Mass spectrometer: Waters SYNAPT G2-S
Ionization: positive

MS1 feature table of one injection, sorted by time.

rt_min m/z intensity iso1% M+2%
7.86 200.1216 2.6e4 12 -
7.86 789.0459 2.0e4 30 37
7.86 539.0193 1.5e4 17 28
7.86 251.0362 1.3e4 - -
7.86 163.9781 1.1e4 - -
7.86 398.0309 1.1e4 - -
7.86 376.0503 8.4e3 - -
7.92 413.9993 5.7e4 10 17
7.92 288.9850 3.0e4 7 9
7.98 379.1423 8.4e4 18 -
7.98 163.9692 1.5e4 - -
8.06 262.1646 1.7e5 11 -
8.06 138.0554 1.4e5 7 -
8.06 120.1023 1.4e5 5 -
8.06 102.0919 5.9e4 6 -
8.12 144.0480 1.8e4 - -
8.12 122.0717 1.7e4 - -
8.12 201.9337 1.5e4 - -
8.20 204.1231 2.4e5 9 -
8.20 136.0761 7.5e4 9 -
8.20 119.0496 6.1e4 8 -
8.20 123.0446 4.3e4 - -
8.20 147.0444 3.8e4 - -
8.20 165.0548 3.0e4 - -
8.20 145.0500 2.3e4 - -
8.20 182.0812 1.0e4 - -
8.26 401.2496 1.8e4 - -
8.26 430.1557 1.7e4 - -
8.26 811.0286 1.5e4 23 36
8.35 188.1281 1.1e4 - -
8.41 773.0741 1.8e5 17 27
8.41 126.0223 1.2e5 - -
8.41 311.1592 2.3e4 - -
8.41 789.0445 2.2e4 29 37
8.41 163.9777 1.9e4 - -
8.41 539.0190 1.8e4 14 26
8.41 398.0298 1.3e4 - -
8.41 251.0364 1.1e4 - -
8.41 523.0447 8.7e3 - -
8.47 366.0577 2.1e5 - -
8.47 276.1437 1.4e5 12 3
8.47 258.1331 5.7e4 13 -
8.47 186.0872 4.6e4 - -
8.47 230.1386 3.8e4 13 -
8.47 234.1486 2.3e4 - -
8.47 206.1021 2.1e4 - -
8.47 148.0971 1.8e4 - -
8.47 130.0866 1.7e4 - -
8.47 402.1250 1.6e4 - -
8.47 191.1389 1.3e4 - -
8.47 168.0438 1.3e4 - -
8.47 188.0916 1.1e4 - -
8.47 188.1392 1.0e4 - -
8.55 211.0688 1.2e5 - -
8.55 136.0621 1.0e5 - -
8.55 110.0716 7.2e4 - -
8.55 156.0769 2.9e4 - -
8.55 144.0656 1.8e4 - -
8.55 332.1097 1.5e4 - -
8.55 157.0611 1.4e4 - -
8.55 111.0557 1.2e4 - -
8.55 310.1280 1.1e4 28 -
8.55 255.0940 9.8e3 - -
8.61 248.1490 2.7e6 10 1
8.61 189.0759 1.1e5 - -
8.61 379.1200 5.3e4 - -
8.61 276.0894 4.4e4 - -
8.61 395.0939 3.8e4 - -
8.61 617.3590 3.7e4 - -
8.61 203.0526 3.6e4 - -
8.61 294.0998 3.0e4 - -
8.61 145.0497 1.7e4 - -
8.61 407.2282 1.6e4 38 -
8.61 212.1044 1.4e4 - -
8.61 144.1020 1.2e4 - -
8.70 364.1205 1.3e5 12 -
8.70 240.0534 4.2e4 - -
8.70 162.1127 2.9e4 - -
8.70 334.0922 1.9e4 - -
8.70 307.0428 1.7e4 - -
8.70 316.1359 1.7e4 17 -
8.70 350.0664 1.6e4 - -
8.70 222.0428 1.3e4 - -
8.70 218.1383 1.2e4 - -
8.70 389.1309 1.1e4 - -
8.70 134.0815 9.9e3 - -
8.70 263.0733 9.8e3 - -
8.70 371.1329 8.7e3 - -
8.76 380.0943 2.2e5 12 9
8.76 262.1280 1.1e5 12 -
8.76 202.0686 4.1e4 - -
8.76 216.1227 4.0e4 - -
8.76 277.0892 3.4e4 - -
8.76 143.0316 1.9e4 - -
8.76 116.0708 1.1e4 - -
8.76 260.0536 9.6e3 - -
8.76 244.0783 9.0e3 - -
8.76 234.1335 8.9e3 - -
8.84 204.1342 3.6e5 8 -
8.84 516.3120 8.6e4 - -
8.84 157.0972 6.6e4 - -
8.84 158.1288 2.5e4 - -
8.84 241.1545 2.3e4 14 -
8.84 288.2020 1.7e4 - -
8.90 457.1674 4.7e5 19 -
8.90 184.0906 7.1e4 - -
8.90 310.1153 3.8e4 14 10
8.90 398.0941 3.3e4 17 -
8.90 354.1046 1.5e4 - -
8.90 413.1778 1.1e4 - -
8.90 208.0879 1.1e4 - -
8.90 245.1072 9.2e3 - -
8.96 186.1062 2.7e6 9 3
8.96 230.0959 1.3e6 9 4
8.96 497.1380 4.8e5 - -
8.96 127.0329 4.4e5 5 -
8.96 268.0514 3.2e5 9 9
8.96 481.1648 2.2e5 - -
8.96 495.1232 1.9e5 19 -
8.96 176.1283 1.2e5 - -
8.96 460.1851 7.9e4 - -
8.96 252.0775 7.6e4 9 -
8.96 479.1491 7.3e4 21 -
8.96 164.9886 4.2e4 - -
8.96 185.0972 3.7e4 - -
8.96 326.1105 3.5e4 - -
8.96 180.9835 1.9e4 - -
8.96 436.0498 1.6e4 - -
8.96 229.0875 1.6e4 - -
8.96 224.0617 1.4e4 - -
8.96 297.1442 1.1e4 - -
8.96 149.0142 9.9e3 - -
8.96 392.0606 9.6e3 - -
8.96 228.0801 9.3e3 - -
8.96 408.0548 8.3e3 - -
9.05 203.1391 2.0e5 - -
9.05 245.1606 8.2e4 - -
9.05 236.0793 9.6e3 - -
9.11 160.0972 2.0e5 7 -
9.11 100.0762 2.2e4 - -
9.11 758.2186 1.2e4 76 73
9.11 832.2371 1.0e4 - -
9.11 144.0659 9.1e3 - -
9.11 833.2375 8.8e3 83 46
9.19 283.0621 2.7e4 12 11
9.19 306.0070 1.3e4 - -
9.25 270.0638 1.8e5 - -
9.25 252.0534 1.0e5 - -
9.25 417.2445 9.4e4 - -
9.25 290.0090 7.1e4 11 11
9.25 510.1931 2.1e4 - -
9.25 204.0325 2.0e4 - -
9.25 201.9337 1.6e4 - -
9.25 126.0231 1.4e4 - -
9.25 143.0819 1.0e4 - -
9.25 328.0285 8.3e3 - -
9.33 241.0948 1.4e4 - -
9.40 176.9342 4.3e4 - -
9.40 190.8913 8.4e3 - -
9.46 363.9860 3.8e5 8 16
9.46 243.9442 8.0e4 - -
9.46 308.0195 2.3e4 - -
9.54 195.9774 1.0e5 - -
9.54 412.7634 1.8e4 - -
9.54 510.7400 1.4e4 - -
9.54 608.7165 1.3e4 - -
9.54 706.6940 1.1e4 - -
9.54 526.7714 9.0e3 - -
9.54 624.7491 8.9e3 - -
9.54 428.7943 8.6e3 - -
9.54 414.7615 8.4e3 - -
9.54 708.6920 8.2e3 - -
9.60 176.8757 1.1e6 1 20
9.60 136.9407 1.2e5 - -
9.60 469.0957 1.0e5 - -
9.60 234.9171 6.8e4 - -
9.60 332.8935 6.4e4 - -
9.60 372.8285 4.1e4 - -
9.60 470.8051 2.4e4 - -
9.60 804.6704 1.9e4 - -
9.60 568.7826 1.8e4 - -
9.60 138.9389 1.5e4 - -
9.60 806.6677 1.5e4 - -
9.60 374.8267 1.5e4 - -
9.60 570.7808 9.8e3 - -
9.68 165.9669 3.0e5 - -
9.68 401.8547 1.9e4 - -
9.68 180.8718 1.2e4 - -
9.68 833.6954 1.1e4 - -
9.68 766.7341 9.2e3 - -
9.75 314.7869 2.0e4 - -
9.75 330.8182 1.3e4 - -
9.83 200.0684 8.0e4 - -
9.83 207.9882 2.5e4 - -
9.83 452.6981 1.7e4 - -
9.83 370.7532 1.4e4 - -
9.83 140.9952 1.3e4 - -
9.83 359.9908 8.8e3 - -
9.89 162.1127 8.7e5 6 1
9.89 103.0394 5.5e4 5 -
